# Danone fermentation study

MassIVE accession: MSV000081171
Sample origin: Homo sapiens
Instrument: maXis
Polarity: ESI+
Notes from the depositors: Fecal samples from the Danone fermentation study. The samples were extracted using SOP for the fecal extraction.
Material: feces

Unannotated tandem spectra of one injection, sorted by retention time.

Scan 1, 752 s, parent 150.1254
mz,intensity
150.1273,100
105.0345,62
135.0978,16
99.0077,16
125.9671,9
95.0455,7
131.0484,6
128.1549,6
131.9838,6
121.9684,6
128.0246,5
104.0067,5

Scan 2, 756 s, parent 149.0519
mz,intensity
105.0334,100
106.9967,9
77.0403,8
122.0212,7
80.0567,5
127.0339,5
88.0124,4

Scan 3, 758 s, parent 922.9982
mz,intensity
923.0102,100
789.9842,70
565.9623,38
677.9807,29
247.9316,17
454.9335,12
657.9749,10
250.9108,10
245.9368,10
545.9556,10
229.9225,9
236.9607,9
249.9277,8
321.9246,8
451.9577,7
319.9325,7
727.3796,7
301.9142,6
339.9366,6
291.9284,6
341.9300,6
790.9990,6

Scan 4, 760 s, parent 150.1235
mz,intensity
105.0324,100
135.1047,49
120.0820,31
122.0161,25
131.9886,25
131.0514,22
146.0293,21
132.9028,21
137.0821,19
106.0380,19
127.9403,15
134.0967,15

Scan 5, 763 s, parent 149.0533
mz,intensity
105.0340,100
135.1024,13
129.0304,8
106.0352,6
130.0093,5
105.0083,5
138.9852,5
127.0043,4

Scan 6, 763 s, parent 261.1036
mz,intensity
211.9177,100
237.0240,94
238.9423,86
254.9660,80
173.9736,71
100.0488,66
256.8784,60
143.1001,57
160.9723,49
161.0515,49
250.9708,49
149.0314,46
149.1315,46

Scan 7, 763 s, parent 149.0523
mz,intensity
105.0341,100
131.9309,12
97.0236,10
124.0163,10
104.0096,9
135.1012,8
98.9956,7

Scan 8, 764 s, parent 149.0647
mz,intensity
105.0359,100
122.0200,9
78.9970,9
121.0624,9
77.0443,8
130.0110,7
135.0983,6

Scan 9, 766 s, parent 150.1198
mz,intensity
105.0347,100
77.0408,17
105.1170,11
95.0479,10
105.0694,10
106.0394,9
126.9709,7
141.9173,7

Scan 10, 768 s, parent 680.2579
mz,intensity
365.1359,100
337.1056,64
366.1433,20
367.1404,14
338.1039,13
580.2734,7
568.9416,6
584.8403,5
641.3771,5
515.6543,5
226.2026,4
365.2055,4
580.9996,4
291.0355,4
340.2248,4
365.0601,4
586.9015,4
506.8307,3
518.7357,3
660.7804,3
233.0791,3
444.1111,3

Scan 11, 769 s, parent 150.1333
mz,intensity
105.0334,100
135.1044,27
131.9998,16
105.0555,13
134.0979,11
106.0377,9
127.0013,9
131.9272,7

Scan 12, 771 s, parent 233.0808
mz,intensity
233.0779,100
209.0682,20
105.0316,9
197.0128,8
130.9673,5
218.0748,5
227.9607,4
183.0036,4
145.9693,4
164.0792,4
190.9612,3
131.0009,3
211.9370,3
228.9369,3
215.0222,3
179.0072,3
204.9520,2
117.0019,2

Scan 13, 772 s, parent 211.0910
mz,intensity
149.0595,100
106.0399,15
105.0351,13
150.0639,13
84.9592,11
130.0843,9
99.0434,8
97.9936,6
131.0688,6
186.9873,6
143.9976,5
149.0337,5
188.9231,4
201.0382,4
